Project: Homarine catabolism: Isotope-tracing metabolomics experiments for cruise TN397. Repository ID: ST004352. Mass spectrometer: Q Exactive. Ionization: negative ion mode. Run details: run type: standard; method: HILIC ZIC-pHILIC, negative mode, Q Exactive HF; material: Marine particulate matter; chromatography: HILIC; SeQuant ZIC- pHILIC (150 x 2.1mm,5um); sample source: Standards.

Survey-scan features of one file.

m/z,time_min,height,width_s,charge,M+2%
96.0444,14.05,5.0e4,73,-,-
61.0268,14.08,7.9e4,27,-,-
96.9838,14.10,4.2e4,15,-,-
230.1048,14.10,4.0e4,19,-,-
243.1001,14.12,4.4e4,25,-,-
61.0359,14.15,8.1e4,14,-,-
199.0735,14.15,4.5e4,16,-,-
61.0023,14.16,1.1e5,7,-,-
61.0041,14.16,6.8e4,11,-,-
137.0711,14.16,4.1e4,11,-,-
190.9744,14.18,1.7e5,70,-,-
211.0736,14.18,6.5e4,36,-,-
119.0353,14.18,5.7e4,24,-,-
199.0622,14.18,4.9e4,9,-,-
146.0464,14.18,3.9e4,21,-,-
206.9522,14.19,1.2e5,39,-,-
94.9632,14.19,4.1e4,20,-,-
93.0335,14.21,1.8e5,31,-,-
229.0844,14.21,4.7e4,30,-,-
149.0348,14.21,4.4e4,29,-,-
132.0387,14.21,4.2e4,20,-,-
61.0174,14.24,3.2e5,7,-,-
138.0664,14.25,2.7e5,50,-,-
164.0823,14.25,1.0e5,19,-,-
119.0478,14.25,4.8e4,7,-,-
141.0661,14.25,4.3e4,12,-,-
129.0548,14.29,5.1e4,58,-,-
180.0774,14.30,4.4e4,33,-,-
123.0302,14.32,4.3e4,28,-,-
61.9960,14.33,4.8e5,38,-,-
114.9252,14.33,9.9e4,6,-,-
118.0037,14.33,4.8e4,63,-,-
103.0291,14.33,3.8e4,14,-,-
71.0127,14.35,1.7e5,14,-,-
242.9051,14.35,4.2e4,8,-,-
187.9463,14.35,3.9e4,8,-,-
362.0513,14.36,3.0e5,14,-,-
226.9272,14.36,1.4e5,10,-,-
190.9397,14.36,1.0e5,8,-,-
61.0361,14.36,9.3e4,17,-,-
228.9244,14.36,6.0e4,14,-,-
284.9183,14.36,4.9e4,12,-,-
168.0409,14.36,4.2e4,33,-,-
214.0804,14.38,4.4e4,37,-,-
260.0262,14.38,4.2e4,13,-,-
61.0088,14.39,5.7e4,16,-,-
172.9573,14.39,5.0e4,6,-,-
135.0384,14.41,5.3e4,16,-,-
157.0114,14.41,4.8e4,33,-,-
165.0410,14.41,4.0e4,25,-,-
259.0227,14.42,4.5e5,13,-,-
99.0553,14.42,4.4e4,40,-,-
162.0303,14.42,4.4e4,10,-,-
141.0660,14.42,3.8e4,11,-,-
61.0167,14.44,4.2e5,5,-,-
103.0390,14.44,4.0e4,34,-,-
93.0083,14.46,3.6e5,4,-,-
176.0573,14.46,5.1e4,56,-,-
172.0510,14.46,4.8e4,17,-,-
127.0140,14.46,4.7e4,7,-,-
188.0937,14.46,4.6e4,8,-,-
83.0320,14.46,4.2e4,10,-,-
144.0195,14.47,4.2e4,21,-,-
137.0711,14.47,4.1e4,6,-,-
129.0548,14.47,4.0e4,24,-,-
263.4756,14.49,8.4e4,15,-,-
61.0071,14.49,7.2e4,41,-,-
170.0466,14.49,5.5e4,9,-,-
61.0101,14.49,5.1e4,29,-,-
168.9806,14.49,5.1e4,9,-,-
742.0695,14.50,1.2e5,21,-,-
527.9587,14.50,1.0e5,12,-,-
230.1047,14.50,7.0e4,9,-,-
80.0242,14.50,5.3e4,14,-,-
123.0667,14.50,5.0e4,33,-,-
132.0387,14.50,4.9e4,20,-,-
108.0323,14.50,4.4e4,6,-,-
243.1000,14.50,4.1e4,20,-,-
121.0398,14.52,2.7e5,177,-,-
61.0031,14.52,1.1e5,5,-,-
158.0465,14.52,1.0e5,13,-,-
99.0076,14.52,4.8e4,12,-,-
199.0735,14.52,4.5e4,11,-,-
156.9424,14.52,4.2e4,23,-,-
92.0131,14.52,4.2e4,13,-,-
149.0825,14.52,4.2e4,11,-,-
117.0199,14.53,6.4e4,18,-,-
237.0894,14.53,4.4e4,23,-,-
135.0191,14.53,4.0e4,47,-,-
109.0033,14.53,3.9e4,10,-,-
309.5069,14.55,6.2e4,11,-,-
182.0467,14.56,3.9e4,15,-,-
61.0167,14.58,4.5e5,9,-,-
134.0462,14.58,5.7e4,11,-,-
61.0267,14.66,7.0e4,22,-,-
743.0719,14.67,4.3e4,16,-,-
61.0359,14.69,9.9e4,17,-,-
112.0142,14.69,5.3e4,69,-,-
164.0652,14.69,4.9e4,30,-,-
132.9834,14.70,4.9e5,51,-,-
